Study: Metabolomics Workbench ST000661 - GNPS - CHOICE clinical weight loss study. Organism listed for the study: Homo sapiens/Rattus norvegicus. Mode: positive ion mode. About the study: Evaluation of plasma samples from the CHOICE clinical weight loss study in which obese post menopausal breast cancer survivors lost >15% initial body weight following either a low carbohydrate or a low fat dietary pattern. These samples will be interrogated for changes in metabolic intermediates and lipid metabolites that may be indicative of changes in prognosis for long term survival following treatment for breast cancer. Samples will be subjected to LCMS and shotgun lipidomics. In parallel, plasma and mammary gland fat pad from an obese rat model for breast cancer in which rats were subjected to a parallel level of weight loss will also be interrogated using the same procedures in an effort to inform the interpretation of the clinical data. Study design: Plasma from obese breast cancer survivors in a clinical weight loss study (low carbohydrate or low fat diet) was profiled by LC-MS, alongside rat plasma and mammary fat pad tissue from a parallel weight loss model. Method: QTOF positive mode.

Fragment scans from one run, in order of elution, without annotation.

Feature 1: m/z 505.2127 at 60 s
464.031(8),
449.172(8),
449.149(60),
393.087(100),
337.029(53),
311.237(22),
260.991(8),
251.211(33),
195.036(5)

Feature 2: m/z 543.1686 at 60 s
543.165(100),
487.102(60),
483.111(11),
349.161(2),
195.035(4)

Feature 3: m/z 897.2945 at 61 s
897.288(100),
449.149(94),
393.087(61),
337.023(17)

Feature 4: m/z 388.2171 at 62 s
388.214(24),
371.320(4),
371.255(12),
371.199(100),
370.231(6),
370.194(10),
356.162(5),
335.297(17),
328.133(10),
324.206(9),
315.158(7),
315.137(47),
310.197(4),
259.078(11),
234.185(3),
231.078(3),
195.033(5),
175.015(20),
173.139(4),
163.075(10),
135.115(3),
116.969(7),
81.073(3)

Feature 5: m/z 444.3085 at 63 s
426.271(25),
426.244(9),
409.053(100),
403.269(13),
399.245(4),
398.277(8),
381.287(8),
356.181(40),
349.024(71),
347.942(16),
345.230(12),
340.233(38),
338.257(4),
332.998(13),
331.012(79),
290.211(14),
282.973(14),
282.951(55),
270.982(35),
270.968(7),
269.982(7),
252.972(24),
245.143(13),
195.034(13),
190.183(9),
182.081(30),
168.070(11),
165.054(27),
136.079(5)

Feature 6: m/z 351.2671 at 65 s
351.266(100),
334.285(4),
333.268(22),
333.209(4),
315.243(3),
310.228(4),
309.191(4),
305.288(3),
295.097(3),
291.244(19),
291.216(8),
291.153(7),
277.086(42),
263.175(6),
259.073(4),
249.094(3),
233.078(3),
233.061(4),
231.080(6),
225.156(2),
223.156(2),
203.082(4),
199.099(5),
195.148(17),
193.134(2),
193.066(26),
185.078(27),
181.135(4),
179.155(5),
165.111(3),
152.136(2),
149.027(3),
139.118(3),
139.038(3),
133.029(2),
125.021(6)

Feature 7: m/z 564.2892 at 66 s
547.320(23),
547.222(7),
546.366(6),
546.337(6),
546.288(19),
529.191(7),
523.200(29),
523.130(5),
508.222(21),
505.135(14),
504.924(7),
504.236(22),
504.213(5),
494.206(19),
463.266(5),
457.151(12),
449.166(15),
449.148(44),
393.104(7),
393.079(12),
389.264(6),
370.300(27),
370.266(8),
370.221(13),
370.039(8),
307.133(31),
237.085(5),
217.039(5),
195.035(40),
151.026(7),
147.045(18),
60.083(25),
59.084(11),
59.064(100)

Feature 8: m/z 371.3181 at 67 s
354.262(7),
353.303(15),
353.249(4),
353.043(7),
336.295(6),
335.293(22),
329.008(25),
317.287(5),
315.138(44),
310.995(13),
289.153(3),
268.949(12),
268.264(48),
259.080(5),
252.960(4),
241.181(4),
232.984(5),
195.036(100),
184.858(11),
175.015(26),
152.992(4),
134.978(5),
129.055(5),
118.988(4),
116.969(54),
114.951(5),
111.045(4),
59.065(5)

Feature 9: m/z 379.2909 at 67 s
379.295(78),
362.264(10),
361.282(8),
361.251(14),
361.235(8),
361.206(10),
343.276(8),
343.236(3),
338.211(8),
320.180(4),
319.232(19),
319.196(7),
301.221(14),
289.269(4),
275.013(7),
261.143(3),
257.000(5),
249.075(4),
245.204(3),
245.162(12),
219.174(4),
214.953(10),
213.073(16),
207.145(7),
205.130(6),
195.032(6),
194.120(3),
189.108(3),
181.132(5),
149.023(100),
136.113(6),
125.073(5),
113.133(5),
101.061(6),
57.073(5),
55.058(4)

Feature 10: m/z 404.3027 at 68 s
387.188(3),
386.273(23),
369.258(4),
369.236(10),
368.266(5),
363.229(5),
362.240(8),
361.292(3),
346.254(3),
345.210(10),
344.274(6),
344.223(14),
344.183(7),
341.248(5),
340.308(5),
340.285(100),
316.189(5),
302.969(5),
300.193(3),
294.276(23),
264.266(5),
262.143(3),
246.152(5),
213.117(6),
208.173(5),
207.154(5),
195.150(4),
195.033(6),
166.053(47),
161.087(5),
150.054(3),
149.029(11),
119.081(4),
75.029(5),
74.028(9),
71.088(3)

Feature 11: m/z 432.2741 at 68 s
432.271(95),
415.238(8),
414.268(8),
397.239(4),
391.161(4),
390.993(6),
390.974(21),
332.162(5),
265.180(100),
238.235(41),
238.155(7),
238.087(57),
237.231(21),
237.083(48),
209.117(12),
196.040(23),
195.103(4),
195.036(52),
191.106(96),
161.094(8),
135.080(46),
133.093(8),
116.971(16),
59.054(4)

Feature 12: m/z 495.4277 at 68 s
495.430(82),
477.321(35),
459.299(8),
437.381(40),
435.281(7),
435.246(47),
435.186(12),
435.083(12),
409.282(4),
374.988(11),
362.232(11),
350.166(14),
339.288(23),
328.231(14),
323.266(3),
301.244(25),
291.174(3),
212.136(11),
209.161(5),
195.033(53),
185.080(29),
184.074(100),
171.094(5),
168.039(5),
159.113(5),
116.969(10),
86.104(4),
59.067(4),
59.061(5)

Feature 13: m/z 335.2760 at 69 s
335.272(100),
317.264(33),
317.219(13),
265.156(8),
261.201(3),
256.980(5),
256.965(21),
251.150(8),
247.145(10),
232.986(18),
232.928(10),
179.117(2),
148.074(8),
146.873(8),
139.126(6)

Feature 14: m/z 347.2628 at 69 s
347.268(100),
329.255(30),
318.246(6),
287.215(4),
287.174(4),
287.006(2),
283.163(13),
279.115(2),
268.982(3),
265.178(2),
265.147(56),
231.169(8),
220.111(2),
203.154(3),
195.034(4),
193.134(4),
175.125(8),
174.090(3),
141.066(2),
138.095(3),
131.087(3),
129.073(3),
117.066(4),
69.072(2),
59.066(2)

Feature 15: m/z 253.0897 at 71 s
253.088(10),
195.036(100),
152.989(3),
134.979(5),
116.968(75),
88.939(4),
59.064(47)

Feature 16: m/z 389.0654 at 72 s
389.065(5),
371.054(19),
195.036(100),
134.979(5),
116.968(32)

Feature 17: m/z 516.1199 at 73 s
516.117(38),
481.083(52),
465.049(49),
421.045(19),
405.013(4),
403.034(100),
388.983(15),
387.003(15),
350.995(3),
344.973(5),
342.997(7),
329.017(4),
326.967(26),
324.987(7),
250.966(8),
197.081(9),
135.062(29)

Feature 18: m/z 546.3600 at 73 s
546.361(100),
486.326(8),
474.794(18),
407.262(5),
361.271(14),
352.287(78),
334.280(9),
316.258(3),
292.195(6),
211.136(3),
195.034(13),
186.088(7),
185.077(15),
184.085(3),
184.077(23)

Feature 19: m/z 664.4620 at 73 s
664.462(100),
647.432(18),
647.363(1),
647.347(2),
646.410(3),
646.394(3),
646.147(1),
621.319(2),
606.298(3),
604.417(3),
604.218(2),
576.341(2),
561.208(1),
559.402(1),
470.331(1),
470.309(1),
354.188(1),
341.306(1),
275.238(1),
211.132(1),
184.071(4),
133.087(3),
89.067(1)

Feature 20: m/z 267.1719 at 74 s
267.175(23),
249.233(5),
249.183(4),
225.127(3),
211.108(16),
209.153(7),
207.144(5),
155.047(25),
151.120(3),
98.985(100),
81.074(3),
80.976(3)

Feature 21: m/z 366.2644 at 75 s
366.261(80),
349.294(23),
349.269(100),
349.202(11),
348.290(71),
348.252(34),
331.263(20),
325.213(7),
324.198(18),
307.135(14),
306.264(4),
306.179(14),
278.197(17),
266.148(10),
265.149(52),
257.204(10),
223.106(3),
181.107(27),
165.130(5),
162.128(8),
153.004(10),
138.129(5),
95.088(9),
88.076(4),
67.062(5),
59.061(5)

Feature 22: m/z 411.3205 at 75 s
411.323(15),
394.230(3),
351.215(3),
292.995(3),
217.018(100),
149.023(7),
130.051(7),
129.066(5)

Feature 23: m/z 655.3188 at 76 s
655.319(100),
599.308(1),
599.260(23),
543.186(15),
487.138(6),
369.185(6),
313.119(6),
283.112(1),
231.079(1),
227.049(3),
195.034(1),
181.029(2)

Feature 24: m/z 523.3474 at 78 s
523.348(100),
505.280(13),
403.291(7),
329.233(6),
195.038(5),
186.098(9),
186.078(13),
185.096(5),
185.078(11),
184.073(73),
166.062(4),
59.064(4)

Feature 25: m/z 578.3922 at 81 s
578.393(21),
520.339(100),
518.240(10),
479.180(7),
465.014(8),
464.997(12),
388.981(6),
361.273(6),
279.135(3),
195.038(3),
184.074(43)

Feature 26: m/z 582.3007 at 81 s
582.293(100),
526.270(5),
526.253(1),
523.225(22),
523.156(5),
509.200(8),
467.161(13),
411.098(9),
388.293(2),
343.197(2),
332.986(4),
195.035(11),
86.100(1)

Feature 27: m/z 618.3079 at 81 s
618.308(100),
600.324(2),
559.172(2),
558.303(5),
558.284(12),
514.132(1),
502.293(3),
502.268(4),
477.315(5),
457.200(1),
455.190(3),
443.204(1),
439.191(1),
424.343(1),
424.302(1),
338.302(1),
319.205(1),
319.192(4),
282.044(1),
237.082(1),
236.982(1),
195.039(1),
184.071(2),
162.948(1),
104.110(4),
86.097(1)

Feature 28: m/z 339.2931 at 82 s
339.290(70),
321.269(16),
321.235(4),
297.124(17),
297.117(14),
293.214(59),
279.245(66),
269.126(11),
256.967(100),
256.131(10),
254.107(16),
239.082(3),
215.156(13),
214.953(10),
207.159(3),
199.129(6),
162.061(6),
158.997(12),
98.976(7),
59.065(4)

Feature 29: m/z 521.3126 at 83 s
519.704(3),
503.335(13),
185.076(27),
184.073(100),
125.000(5),
104.108(6)

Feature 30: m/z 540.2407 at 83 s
540.242(35),
505.137(5),
497.198(4),
479.188(100),
423.173(3),
343.194(19),
179.979(4)

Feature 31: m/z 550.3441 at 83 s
550.348(100),
548.595(1),
533.290(3),
533.258(21),
533.155(1),
533.126(2),
532.393(4),
532.295(4),
509.224(3),
491.276(25),
490.343(2),
490.289(3),
449.175(1),
449.149(3),
446.277(3),
409.298(3),
367.292(1),
367.273(1),
361.299(1),
356.280(3),
356.232(3),
339.282(2),
311.255(2),
267.001(2),
195.045(4),
184.072(2),
171.084(2),
129.072(1),
129.055(1),
119.099(1),
119.085(7),
86.097(1),
59.064(2)

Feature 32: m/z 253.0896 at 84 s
253.090(10),
195.036(100),
152.990(4),
134.977(6),
116.969(77),
114.954(4),
59.064(42)

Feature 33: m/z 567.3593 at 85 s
567.354(62),
508.254(100),
507.264(32),
489.281(5),
373.220(12),
373.078(6),
372.058(12),
371.050(12),
196.039(7),
195.036(27),
184.075(4),
124.995(9),
116.968(4),
104.105(6),
86.096(4)

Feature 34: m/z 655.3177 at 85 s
655.316(100),
653.262(6),
638.389(2),
599.254(32),
543.191(15),
487.121(4),
369.200(1),
369.176(4),
313.120(10),
283.099(2),
227.046(2),
195.039(2),
181.046(1)

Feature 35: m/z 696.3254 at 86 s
696.321(100),
678.449(10),
502.320(4),
502.306(32),
361.274(39),
195.035(41),
116.970(14)

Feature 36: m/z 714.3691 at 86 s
599.260(3),
520.341(100),
416.119(4),
293.207(4),
184.074(16),
104.109(7)

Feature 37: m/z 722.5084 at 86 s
722.506(100),
720.151(1),
705.480(11),
704.418(3),
686.337(1),
379.283(1),
335.260(1),
293.216(1),
291.246(1),
291.233(1),
255.161(1),
247.219(1),
247.206(1),
195.035(1),
191.105(1),
184.073(3),
177.113(1),
147.081(1),
133.086(3),
121.068(1),
89.062(1)

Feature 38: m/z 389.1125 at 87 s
371.055(20),
297.082(4),
281.050(9),
223.063(12),
207.032(12),
195.036(100),
134.979(4),
116.968(34)

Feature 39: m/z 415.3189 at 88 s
397.333(80),
397.298(16),
387.094(36),
355.069(38),
341.207(30),
331.019(22),
303.094(14),
303.080(11),
291.999(14),
269.018(13),
268.997(100),
267.994(59),
266.996(26),
254.980(26),
252.978(19),
252.966(13),
234.210(6),
91.054(19),
59.081(6),
59.062(18),
55.068(6)

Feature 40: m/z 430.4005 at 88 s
430.400(100),
413.326(9),
412.323(14),
395.338(7),
395.301(3),
394.294(5),
379.306(7),
370.172(3),
294.233(3),
268.003(2),
254.190(6),
195.038(14),
166.085(3),
121.086(4),
59.064(68)
